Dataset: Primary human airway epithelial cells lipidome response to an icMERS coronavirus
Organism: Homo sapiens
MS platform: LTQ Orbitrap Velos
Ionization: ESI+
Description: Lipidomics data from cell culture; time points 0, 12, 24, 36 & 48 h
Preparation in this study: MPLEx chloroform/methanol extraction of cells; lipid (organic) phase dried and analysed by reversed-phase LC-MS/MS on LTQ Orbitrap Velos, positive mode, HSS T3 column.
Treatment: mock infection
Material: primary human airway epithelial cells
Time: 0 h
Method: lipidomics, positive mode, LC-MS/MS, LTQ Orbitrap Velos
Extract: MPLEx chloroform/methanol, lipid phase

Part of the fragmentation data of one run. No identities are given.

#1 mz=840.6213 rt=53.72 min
822.6924 | 991 / 782.7386 | 323 / 709.7280 | 2314 / 708.6318 | 1057
655.6373 | 9999 / 654.6534 | 348 / 184.1479 | 555

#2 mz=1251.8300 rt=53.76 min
1249.0045 | 2919 / 1233.9376 | 5891 / 1166.1697 | 4147 / 1077.9043 | 2982
1067.6641 | 3228 / 1039.7260 | 3450 / 960.9185 | 9999 / 864.3433 | 2919
767.8141 | 2960 / 749.9213 | 3511 / 744.0414 | 3811 / 662.2440 | 2931
654.5999 | 3036 / 636.5681 | 3616

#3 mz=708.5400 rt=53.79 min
186.0779 | 1052 / 185.0772 | 2578 / 184.0736 | 9999

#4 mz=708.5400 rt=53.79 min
185.9941 | 1016 / 185.0225 | 2693 / 184.0177 | 9999

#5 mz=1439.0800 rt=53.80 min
1380.2444 | 716 / 916.7051 | 563 / 915.6976 | 691 / 889.7075 | 604
747.7397 | 1055 / 746.7005 | 1670 / 733.6496 | 6625 / 732.6672 | 9750
731.6795 | 977 / 721.6689 | 721 / 720.6443 | 1407 / 708.6370 | 620
707.6368 | 6474 / 706.6368 | 9999

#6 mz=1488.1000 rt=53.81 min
1429.2397 | 1032 / 796.6442 | 1166 / 782.6465 | 9999 / 770.7242 | 1290
758.6403 | 756 / 757.6620 | 1461 / 756.7336 | 8915 / 746.7733 | 940
744.7267 | 1848 / 732.6577 | 7743 / 731.6517 | 882 / 730.6620 | 989
720.6508 | 984 / 706.6099 | 8876

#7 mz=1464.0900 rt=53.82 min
771.6470 | 1241 / 758.6694 | 4387 / 757.6677 | 9242 / 756.6581 | 6816
746.7610 | 1102 / 733.6821 | 1539 / 732.6647 | 9999 / 731.6998 | 1289
730.6816 | 1011 / 721.7252 | 1487 / 720.7163 | 1066 / 708.6205 | 3078
707.6501 | 8085 / 706.6522 | 7074

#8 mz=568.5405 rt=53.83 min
568.5431 | 9999 / 523.7700 | 2319 / 518.7809 | 2365 / 443.4380 | 2175
442.3398 | 2379 / 378.0535 | 2277 / 302.3012 | 2639 / 301.2935 | 6202
300.2891 | 5104 / 282.2801 | 4570 / 265.2717 | 2726 / 264.2685 | 5314
220.2780 | 2295 / 106.9136 | 2358

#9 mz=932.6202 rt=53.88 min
915.7990 | 3279 / 914.7603 | 6945 / 898.0625 | 1301 / 878.6484 | 1823
874.7521 | 9999 / 838.8319 | 2486 / 782.7676 | 1376 / 756.7509 | 1271
630.7419 | 1570 / 590.4974 | 1266 / 575.7212 | 1310 / 436.0460 | 1745
326.3626 | 1273 / 287.0156 | 6246

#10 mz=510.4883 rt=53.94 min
493.5493 | 1129 / 492.5366 | 9999 / 184.0655 | 326

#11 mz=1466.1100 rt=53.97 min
1407.2750 | 379 / 1406.2214 | 376 / 916.7550 | 701 / 915.7576 | 415
748.7418 | 464 / 747.6736 | 1654 / 746.6938 | 1167 / 734.6461 | 3305
733.6589 | 9999 / 732.6713 | 7763

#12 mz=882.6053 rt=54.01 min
865.7504 | 2280 / 864.7760 | 6596 / 823.7449 | 9999 / 822.6837 | 2129
806.9656 | 6948 / 764.6973 | 3327 / 729.7930 | 2893 / 716.3862 | 2998
624.6821 | 2151 / 574.6660 | 3608 / 559.5209 | 3318 / 525.1927 | 2629
480.4708 | 2386 / 445.4246 | 2164

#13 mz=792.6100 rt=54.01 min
735.0973 | 322 / 609.4845 | 2617 / 587.5020 | 975 / 536.0859 | 373
395.9856 | 382 / 260.7894 | 334 / 216.1646 | 408 / 185.0768 | 1002
184.0735 | 9999 / 163.1126 | 350 / 146.9821 | 2580 / 125.0021 | 459

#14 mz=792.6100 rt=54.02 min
775.7732 | 380 / 774.7076 | 1081 / 734.6356 | 992 / 733.6331 | 9999
707.7351 | 391 / 651.6729 | 857 / 634.6273 | 424 / 633.8896 | 388
616.5883 | 442 / 609.6609 | 1665 / 607.7242 | 3471 / 606.7480 | 556
605.7003 | 1367 / 184.0937 | 791

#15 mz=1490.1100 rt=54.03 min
783.6250 | 1416 / 782.6443 | 980 / 771.7136 | 1246 / 770.6324 | 821
758.6217 | 4819 / 757.6371 | 9638 / 756.6661 | 7831 / 747.6462 | 1424
746.6510 | 1073 / 734.6177 | 3835 / 733.6252 | 9999 / 732.6124 | 8417
707.6808 | 912 / 706.6431 | 958

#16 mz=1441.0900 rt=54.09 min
1382.2544 | 929 / 917.6785 | 928 / 748.6177 | 1022 / 747.6858 | 1428
735.6489 | 2942 / 734.6599 | 9413 / 733.6577 | 9999 / 732.6407 | 3808
722.7621 | 1003 / 721.7002 | 1160 / 709.6213 | 2031 / 708.6298 | 6611
707.6466 | 7802 / 706.6052 | 5068

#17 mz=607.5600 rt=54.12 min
589.6345 | 2369 / 551.4664 | 2796 / 533.5770 | 2402 / 532.6429 | 1386
323.2658 | 2494 / 322.3635 | 4375 / 321.3421 | 1869 / 269.2581 | 1238
268.2251 | 3389 / 267.2643 | 6188 / 266.2220 | 9999 / 265.2211 | 8280
248.3015 | 2057 / 247.2695 | 1710

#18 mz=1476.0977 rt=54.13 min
1418.0946 | 994 / 927.7627 | 745 / 916.6448 | 650 / 771.5668 | 821
770.6195 | 905 / 759.7053 | 1174 / 758.6289 | 1648 / 747.7355 | 1092
746.7184 | 1360 / 745.6328 | 6972 / 744.6178 | 9896 / 733.7084 | 6782
732.6207 | 9999 / 706.6412 | 728

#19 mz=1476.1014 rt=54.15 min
1417.1849 | 560 / 927.6748 | 619 / 915.7697 | 810 / 770.6855 | 791
758.7205 | 1231 / 746.6855 | 1590 / 744.6328 | 9716 / 732.6321 | 9999
706.7200 | 685

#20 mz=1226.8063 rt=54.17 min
1191.8822 | 2461 / 1101.8623 | 2571 / 1063.5634 | 3820 / 1045.7612 | 4780
1007.5103 | 9999 / 989.6858 | 4533 / 951.5081 | 2566 / 899.7266 | 2690
897.6935 | 3073 / 895.5811 | 1471 / 843.6520 | 1747 / 841.6600 | 1930
785.6149 | 1800 / 745.3345 | 1603

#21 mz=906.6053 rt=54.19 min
888.6433 | 8852 / 848.6195 | 8505 / 845.4192 | 2524 / 824.0322 | 2280
803.4326 | 3186 / 688.2467 | 2330 / 646.4948 | 3806 / 629.6894 | 9999
611.1902 | 4213 / 530.1249 | 4079 / 502.7542 | 2527 / 424.4678 | 3315
325.0143 | 2695 / 294.1843 | 2863

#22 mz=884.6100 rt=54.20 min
867.7036 | 2593 / 866.8824 | 9999 / 814.9686 | 1654 / 790.9172 | 2680
766.4259 | 3064 / 737.7626 | 1649 / 726.7751 | 1817 / 708.8718 | 2690
698.6853 | 2055 / 689.8618 | 1972 / 676.5547 | 3469 / 645.6042 | 2820
629.6672 | 3042 / 560.4220 | 3813

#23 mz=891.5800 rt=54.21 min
874.6597 | 505 / 873.6244 | 4980 / 833.8776 | 921 / 815.7103 | 583
760.6956 | 9999 / 759.7136 | 1318 / 732.5686 | 1266 / 631.6611 | 9057
630.7793 | 1444 / 629.7335 | 1277 / 605.5281 | 582 / 550.3810 | 600
548.7212 | 511 / 341.3486 | 521

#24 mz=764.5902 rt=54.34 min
746.6667 | 1134 / 706.7129 | 2049 / 705.6149 | 480 / 623.5834 | 9999
579.6157 | 3203 / 578.6531 | 446 / 577.6742 | 310 / 184.0558 | 1185

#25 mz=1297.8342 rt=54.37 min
1280.4056 | 9999 / 1254.4805 | 3681 / 1250.3290 | 2522 / 1247.0105 | 3662
1229.8298 | 9472 / 1228.0420 | 3562 / 1006.8906 | 6430 / 988.2367 | 2700
843.9380 | 2510 / 839.7239 | 2807 / 765.7997 | 4287 / 732.7012 | 7704
536.8914 | 2575 / 310.1990 | 2719

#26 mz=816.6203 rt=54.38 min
798.7765 | 1135 / 631.6342 | 9999 / 630.6239 | 1672 / 629.6796 | 873
184.0074 | 1449

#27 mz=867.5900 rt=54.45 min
850.6930 | 762 / 849.7728 | 1911 / 823.1393 | 645 / 809.8015 | 1586
808.6505 | 983 / 780.5388 | 513 / 736.7189 | 9999 / 735.5287 | 5449
682.7759 | 1077 / 677.4679 | 508 / 631.7041 | 561 / 607.5455 | 793
584.4956 | 697 / 183.9655 | 690

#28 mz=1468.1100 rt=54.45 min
186.0779 | 1108 / 185.0774 | 2043 / 184.0737 | 9999 / 125.0001 | 904
98.9845 | 334

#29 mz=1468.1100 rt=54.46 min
1409.1969 | 522 / 1408.0713 | 550 / 918.7957 | 471 / 917.7750 | 590
916.7374 | 324 / 749.6338 | 793 / 748.6536 | 1474 / 747.6703 | 1149
746.6391 | 316 / 736.6323 | 1688 / 735.6085 | 5912 / 734.6273 | 9999
733.6729 | 8075 / 732.6635 | 3730

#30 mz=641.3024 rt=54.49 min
624.3220 | 9999 / 623.2395 | 1326 / 340.0387 | 1981 / 267.2670 | 5209

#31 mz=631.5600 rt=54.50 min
557.7000 | 435 / 349.4008 | 373 / 347.3196 | 302 / 343.3454 | 5873
342.3617 | 9999 / 341.3560 | 4963 / 293.2879 | 691 / 272.2274 | 487
271.3260 | 334

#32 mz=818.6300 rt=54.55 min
801.7444 | 746 / 800.7253 | 5561 / 772.8403 | 632 / 760.7327 | 1224
759.5675 | 1334 / 747.6705 | 948 / 733.7170 | 1587 / 732.7456 | 5546
633.6542 | 9999 / 632.9843 | 1080 / 631.7235 | 857 / 605.5696 | 1603
534.4419 | 614 / 184.0623 | 1471

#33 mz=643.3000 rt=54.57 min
626.4580 | 9999 / 625.8555 | 3393 / 624.6208 | 322 / 342.0342 | 1198
341.1286 | 801 / 340.1228 | 918 / 269.2750 | 1743 / 268.2818 | 1117
267.3365 | 4060

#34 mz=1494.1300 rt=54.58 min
775.6971 | 949 / 774.6732 | 1437 / 762.6365 | 2162 / 761.6246 | 7206
760.6448 | 9999 / 759.6416 | 7646 / 758.6710 | 3164 / 748.6779 | 1551
747.6810 | 1268 / 736.6505 | 1282 / 735.6495 | 5009 / 734.6385 | 9926
733.6066 | 9262 / 732.6449 | 4057

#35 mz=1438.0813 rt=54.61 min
1379.2559 | 443 / 916.7568 | 1420 / 915.6260 | 2129 / 889.7834 | 558
746.7090 | 1460 / 733.6754 | 1692 / 732.6620 | 9999 / 720.7169 | 1069
706.6418 | 7646 / 705.7946 | 1361

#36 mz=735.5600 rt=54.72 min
187.0811 | 324 / 186.0778 | 2463 / 185.0771 | 3322 / 184.0735 | 9999

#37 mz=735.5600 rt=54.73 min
186.0938 | 2040 / 185.0083 | 3425 / 184.0473 | 9999

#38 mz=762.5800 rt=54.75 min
187.0814 | 458 / 186.0780 | 2274 / 185.0773 | 2098 / 184.0737 | 9999

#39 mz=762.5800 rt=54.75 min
577.5956 | 9999 / 187.0729 | 489 / 186.0180 | 1687 / 185.0337 | 1974
184.0308 | 6528

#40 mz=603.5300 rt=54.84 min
586.6033 | 455 / 585.7004 | 3121 / 547.5668 | 1286 / 529.5884 | 2135
341.3646 | 8365 / 339.3541 | 693 / 321.2929 | 2500 / 319.2750 | 1377
266.2079 | 586 / 265.2502 | 9999 / 263.2207 | 487 / 247.2859 | 1869
163.1937 | 682 / 135.0978 | 525

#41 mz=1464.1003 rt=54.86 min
915.6533 | 553 / 758.6490 | 1083 / 746.6316 | 1266 / 732.6342 | 9999
706.6432 | 862

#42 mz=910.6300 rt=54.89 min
893.7827 | 1048 / 892.7600 | 841 / 852.5685 | 798 / 769.6725 | 386
725.7472 | 366 / 724.6107 | 821 / 669.5827 | 586 / 651.5610 | 9999
631.7926 | 367 / 629.6199 | 712 / 605.6201 | 2344 / 585.6802 | 696
307.2833 | 627 / 282.9151 | 2099

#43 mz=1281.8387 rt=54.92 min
1264.2994 | 500 / 1222.0464 | 672 / 1213.6393 | 911 / 1192.8934 | 925
1042.8158 | 680 / 1039.9098 | 658 / 990.5970 | 500 / 770.5417 | 868
758.7571 | 9999 / 702.6193 | 1116 / 552.7644 | 594 / 483.0610 | 807
329.2237 | 514 / 319.1797 | 622

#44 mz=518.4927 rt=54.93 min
500.5086 | 9999 / 488.5310 | 1771 / 282.2845 | 710 / 264.3013 | 7372
262.2631 | 946 / 254.2444 | 368 / 236.2485 | 1954

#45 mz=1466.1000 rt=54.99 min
1407.1415 | 392 / 916.7744 | 623 / 760.6986 | 572 / 759.6589 | 1362
758.6769 | 899 / 748.7324 | 496 / 747.6709 | 1461 / 746.6414 | 898
734.6171 | 3725 / 733.6510 | 9999 / 732.6390 | 6689 / 708.6364 | 453
707.5970 | 976 / 706.6123 | 814

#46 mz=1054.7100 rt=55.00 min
1037.4709 | 1090 / 1036.7781 | 9999 / 995.7274 | 306 / 892.7784 | 1462
874.8346 | 790 / 711.6548 | 581 / 689.7874 | 394 / 568.6781 | 1139
566.7279 | 801 / 550.7418 | 2254 / 549.6781 | 1753 / 548.5971 | 517
532.7291 | 420 / 530.9233 | 359

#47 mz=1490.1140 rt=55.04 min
1431.1316 | 691 / 941.8318 | 519 / 915.6744 | 564 / 772.6802 | 1305
759.7527 | 583 / 758.6605 | 9999 / 746.6575 | 1283 / 733.7129 | 512
732.6420 | 9413

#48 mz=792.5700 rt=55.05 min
607.6558 | 9999 / 606.7263 | 1817 / 605.6929 | 1420 / 184.0697 | 485

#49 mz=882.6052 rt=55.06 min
865.7882 | 2561 / 864.7234 | 7123 / 823.5765 | 5063 / 822.6561 | 8144
697.7529 | 2012 / 694.6896 | 2322 / 628.5115 | 2629 / 603.7067 | 2497
600.3322 | 2157 / 575.7791 | 2798 / 476.5665 | 3276 / 451.3903 | 2768
398.4412 | 2467 / 308.1970 | 9999

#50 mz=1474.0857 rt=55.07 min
1436.4906 | 660 / 941.7703 | 583 / 915.8744 | 623 / 772.6674 | 1410
760.7533 | 1401 / 759.5962 | 1867 / 758.6291 | 9999 / 757.9956 | 845
742.6027 | 1215 / 733.5792 | 666 / 730.6886 | 612 / 716.6774 | 4870
715.6711 | 1632 / 714.5060 | 1142

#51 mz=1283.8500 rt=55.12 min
1123.5801 | 535 / 928.4395 | 446 / 925.8666 | 526 / 885.7047 | 649
784.6428 | 574 / 760.6189 | 479 / 759.8069 | 451 / 758.6960 | 5595
732.6436 | 9999 / 679.3756 | 525 / 632.5279 | 363 / 552.7975 | 2954
526.4846 | 607 / 297.2169 | 312

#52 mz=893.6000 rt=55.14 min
876.6935 | 549 / 875.6799 | 2488 / 834.7379 | 529 / 833.8138 | 773
763.8298 | 378 / 762.7634 | 9999 / 761.6764 | 2978 / 760.6719 | 850
760.0660 | 576 / 633.8216 | 992 / 632.7006 | 415 / 608.5681 | 420
605.6149 | 605

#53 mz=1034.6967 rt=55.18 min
548.5413 | 1202 / 532.5458 | 738 / 530.5305 | 630 / 518.5306 | 326
282.2797 | 1323 / 264.2690 | 9999 / 252.2690 | 1114

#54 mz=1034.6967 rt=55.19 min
872.7194 | 5068 / 710.6542 | 1998 / 548.5706 | 9999 / 532.5837 | 992
530.5886 | 6655 / 518.5350 | 464 / 264.2499 | 4711

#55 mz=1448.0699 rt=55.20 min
1438.7520 | 462 / 1389.1945 | 716 / 1194.8357 | 479 / 772.7622 | 808
759.7812 | 868 / 758.7466 | 6337 / 742.8302 | 478 / 733.7037 | 1645
732.6390 | 9999 / 716.6426 | 5161 / 715.6727 | 1276 / 714.6119 | 2131
704.6522 | 1396 / 690.5759 | 7695

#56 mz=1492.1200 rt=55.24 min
1433.2660 | 978 / 942.7755 | 745 / 916.7219 | 716 / 773.7157 | 1650
772.7104 | 973 / 760.6934 | 4509 / 759.6694 | 9999 / 758.6857 | 8188
748.7150 | 803 / 747.6718 | 1394 / 746.7094 | 1179 / 734.6583 | 4426
733.6404 | 9911 / 732.6367 | 7734

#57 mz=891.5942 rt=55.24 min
873.7784 | 510 / 761.3680 | 372 / 760.6445 | 9999 / 759.6699 | 3774
758.7932 | 742 / 631.6968 | 1988

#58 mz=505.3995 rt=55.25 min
488.4634 | 1473 / 487.5199 | 9999 / 469.5133 | 744 / 459.4775 | 720
449.4890 | 1095 / 447.5120 | 732 / 446.4277 | 2327 / 364.3355 | 1938
351.3681 | 700 / 285.3568 | 722 / 283.0618 | 677 / 281.1635 | 798
227.1095 | 636 / 179.1766 | 749

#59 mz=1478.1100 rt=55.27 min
1419.2532 | 493 / 941.6892 | 652 / 903.7183 | 572 / 772.6375 | 1169
759.6598 | 441 / 758.6532 | 9999 / 746.7607 | 384 / 734.6929 | 981
732.6221 | 437 / 720.6316 | 8217 / 719.9434 | 413

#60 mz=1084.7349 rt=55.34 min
1066.9866 | 1002 / 922.8209 | 4211 / 921.9338 | 480 / 760.7090 | 3156
708.5437 | 425 / 599.4094 | 455 / 598.6826 | 9999 / 580.6264 | 1864

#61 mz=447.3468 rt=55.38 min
431.1691 | 418 / 429.4977 | 365 / 307.1702 | 2116 / 289.1074 | 9999
288.0260 | 439 / 149.0574 | 385 / 141.0408 | 6132 / 99.0532 | 1262
85.0782 | 1420

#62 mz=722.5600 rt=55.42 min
722.5585 | 427 / 364.2605 | 303 / 359.2584 | 1001 / 186.0780 | 1074
185.0772 | 2549 / 184.0735 | 9999

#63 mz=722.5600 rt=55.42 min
704.6404 | 1877 / 598.5715 | 1166 / 581.6517 | 633 / 388.3312 | 471
364.2719 | 9999 / 359.2958 | 3103 / 186.0063 | 713 / 185.0511 | 1323
184.0708 | 5024

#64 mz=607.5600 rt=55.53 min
551.3923 | 9999 / 495.4141 | 938 / 322.3055 | 300 / 268.2422 | 332
267.2519 | 588 / 266.2679 | 867 / 265.2537 | 788

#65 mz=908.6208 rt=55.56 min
892.0745 | 6860 / 890.8390 | 9999 / 850.6289 | 6069 / 832.6958 | 3213
826.6333 | 4189 / 724.4426 | 3967 / 680.5568 | 2903 / 666.7722 | 8588
603.7346 | 4121 / 577.7578 | 3598 / 557.4977 | 8559 / 507.4676 | 3413
472.4200 | 2986 / 401.6625 | 3054

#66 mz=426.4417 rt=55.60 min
409.3622 | 9999 / 408.3570 | 4333 / 398.3195 | 1567 / 391.3272 | 1332
384.3827 | 1072 / 381.3190 | 1937 / 380.4044 | 929 / 370.1763 | 1371
366.4349 | 2041 / 336.3369 | 832 / 305.3377 | 989 / 259.3063 | 1134
111.1018 | 997 / 102.1045 | 2191

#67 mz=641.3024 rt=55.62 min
624.1984 | 9999 / 622.8783 | 946 / 585.5126 | 1897 / 584.4725 | 493
339.9900 | 2224 / 267.2717 | 4924

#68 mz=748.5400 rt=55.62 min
730.7043 | 1575 / 607.6336 | 350 / 390.3342 | 9999 / 388.3531 | 332
359.2771 | 2167 / 185.0928 | 491 / 184.0867 | 2472

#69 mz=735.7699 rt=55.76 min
391.3397 | 314 / 369.3919 | 5053 / 368.3888 | 4521 / 186.0777 | 2099
185.0771 | 2724 / 184.0734 | 9999 / 141.8862 | 328

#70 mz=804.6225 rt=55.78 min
787.9042 | 449 / 786.6700 | 1909 / 761.6095 | 382 / 746.6760 | 1000
745.5684 | 9999 / 663.7546 | 1118 / 663.0425 | 358 / 621.6003 | 1428
619.6576 | 7426 / 605.6399 | 4233 / 184.0263 | 2510

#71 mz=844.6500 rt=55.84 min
826.8160 | 486 / 786.7026 | 338 / 784.6462 | 647 / 660.6144 | 313
659.6863 | 9999 / 658.7162 | 1633 / 657.7018 | 1005 / 184.0457 | 345

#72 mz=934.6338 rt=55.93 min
917.8539 | 3808 / 916.8766 | 9999 / 899.8411 | 5727 / 876.7217 | 8202
874.6306 | 3554 / 851.0197 | 2123 / 814.5833 | 1955 / 806.5963 | 2193
629.6420 | 1872 / 615.7753 | 1838 / 613.4142 | 1770 / 604.1846 | 1881
592.7922 | 2125 / 577.6400 | 5703

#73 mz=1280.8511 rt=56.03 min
1040.7001 | 9999 / 1039.6766 | 2534 / 1008.7390 | 1794 / 1007.6987 | 1467
984.5229 | 6659 / 983.3983 | 3303 / 952.5088 | 1997 / 951.7123 | 2934
928.5219 | 4221 / 927.7485 | 3449 / 900.8462 | 1537 / 896.5881 | 1614
872.4135 | 2580 / 818.6077 | 1468

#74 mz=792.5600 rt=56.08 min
651.5352 | 3840 / 607.5577 | 813 / 282.2789 | 524 / 264.2690 | 6288
252.2695 | 511 / 184.0736 | 9999 / 95.0856 | 399

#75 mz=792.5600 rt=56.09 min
651.6355 | 9999 / 630.8275 | 329 / 612.6562 | 1052 / 607.6714 | 6703
606.7191 | 1354 / 605.6735 | 903 / 264.3220 | 467 / 184.0793 | 314

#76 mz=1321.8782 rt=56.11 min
1262.7207 | 2323 / 1246.0251 | 3364 / 1229.6403 | 1965 / 1141.8805 | 998
1012.4489 | 1000 / 955.4739 | 1119 / 784.7183 | 9999 / 784.0507 | 965
758.6495 | 1489 / 653.4342 | 1854 / 630.5528 | 1716 / 574.4890 | 981
564.5074 | 1129 / 538.7550 | 1301

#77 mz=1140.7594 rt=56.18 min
1124.0350 | 4482 / 1123.1951 | 4160 / 1122.5027 | 5864 / 1094.7880 | 1523
978.8292 | 9999 / 908.9690 | 2099 / 816.8463 | 3066 / 798.8878 | 2417
771.8126 | 3762 / 654.7815 | 3235 / 652.9196 | 1449 / 636.4672 | 1598
494.3964 | 3906 / 236.0630 | 1616

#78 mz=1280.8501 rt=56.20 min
1095.6505 | 1379 / 1063.7710 | 1019 / 1039.8193 | 4150 / 1039.1869 | 3159
1007.7631 | 2676 / 985.8063 | 1014 / 983.4502 | 9999 / 951.5367 | 2800
927.6080 | 3745 / 926.9850 | 1557 / 899.8347 | 1889 / 895.5939 | 1124
871.5420 | 1030 / 731.5602 | 1103

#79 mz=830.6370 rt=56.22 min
812.7043 | 959 / 772.6083 | 985 / 771.5947 | 9999 / 647.6700 | 1633
645.6537 | 6572 / 644.6311 | 851 / 643.6074 | 671 / 631.6133 | 712
184.0443 | 1673

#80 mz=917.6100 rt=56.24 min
899.9346 | 345 / 786.6726 | 9999 / 785.7006 | 2649 / 784.6415 | 778
772.6869 | 886 / 657.6577 | 1600

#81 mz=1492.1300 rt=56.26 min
1433.2802 | 437 / 929.8176 | 550 / 760.6644 | 1859 / 759.6630 | 1482
758.6198 | 1084 / 747.6619 | 373 / 746.6604 | 9999 / 734.7479 | 468
733.7169 | 1222 / 732.6434 | 946

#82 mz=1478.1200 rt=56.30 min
930.8218 | 2059 / 929.7676 | 2768 / 785.7059 | 966 / 772.6633 | 998
760.6835 | 1378 / 759.7013 | 981 / 758.7112 | 1355 / 747.6757 | 1115
746.6635 | 9999 / 732.6979 | 7304 / 731.8657 | 2153 / 720.6886 | 1631
693.6719 | 859 / 692.6725 | 924

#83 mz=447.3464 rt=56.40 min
431.0952 | 696 / 429.4545 | 427 / 307.1620 | 3176 / 289.1417 | 9999
288.2580 | 716 / 148.9464 | 617 / 141.0630 | 5844 / 99.0991 | 1410

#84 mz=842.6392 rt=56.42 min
703.4323 | 679 / 689.9212 | 724 / 668.5847 | 630 / 657.5823 | 9999
602.4446 | 743 / 512.7027 | 730 / 489.7473 | 709 / 438.8802 | 608
185.0069 | 682 / 184.0735 | 6865 / 183.0941 | 765 / 106.9064 | 736
95.9836 | 643 / 95.0854 | 1177

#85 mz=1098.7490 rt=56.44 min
1080.8885 | 585 / 936.7341 | 3930 / 935.4822 | 364 / 785.6625 | 623
784.7296 | 423 / 774.7051 | 1992 / 612.6243 | 9999 / 594.7101 | 1745
498.3700 | 556

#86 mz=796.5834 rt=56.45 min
738.5513 | 318 / 737.5889 | 9999 / 736.6575 | 742 / 655.7156 | 305
613.6576 | 1125 / 184.0423 | 8612

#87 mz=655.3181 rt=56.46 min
638.3487 | 7299 / 637.6849 | 8481 / 636.7086 | 9999 / 619.7485 | 616
618.7206 | 842 / 599.4277 | 519 / 531.6159 | 352 / 530.6487 | 306
509.6715 | 460 / 341.3143 | 419 / 339.9973 | 2058 / 281.2458 | 5112
263.2889 | 560

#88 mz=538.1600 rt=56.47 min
520.5086 | 1755 / 505.1069 | 2664 / 417.0355 | 9325 / 416.0380 | 1512
361.0267 | 1971 / 301.0594 | 9999 / 300.0628 | 4170 / 299.0622 | 7549
283.0489 | 4384 / 282.0519 | 1700 / 281.0516 | 3610 / 167.0558 | 2034
151.0419 | 1654 / 149.0452 | 5205

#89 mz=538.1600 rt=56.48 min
521.1177 | 9999 / 519.8524 | 352 / 505.1854 | 2827 / 283.1115 | 823
282.0778 | 345 / 281.0908 | 738

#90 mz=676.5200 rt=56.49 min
658.5855 | 3813 / 535.5620 | 2951 / 392.2898 | 1931 / 391.2899 | 2320
390.3461 | 1389 / 366.2379 | 6274 / 365.2519 | 9999 / 364.2712 | 6425
337.2356 | 416 / 313.3263 | 1223 / 312.2682 | 2074 / 311.2569 | 1322
285.1912 | 344

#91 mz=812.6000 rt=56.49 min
605.5509 | 420 / 207.9984 | 1577 / 186.0780 | 712 / 185.0774 | 1902
184.0737 | 9999
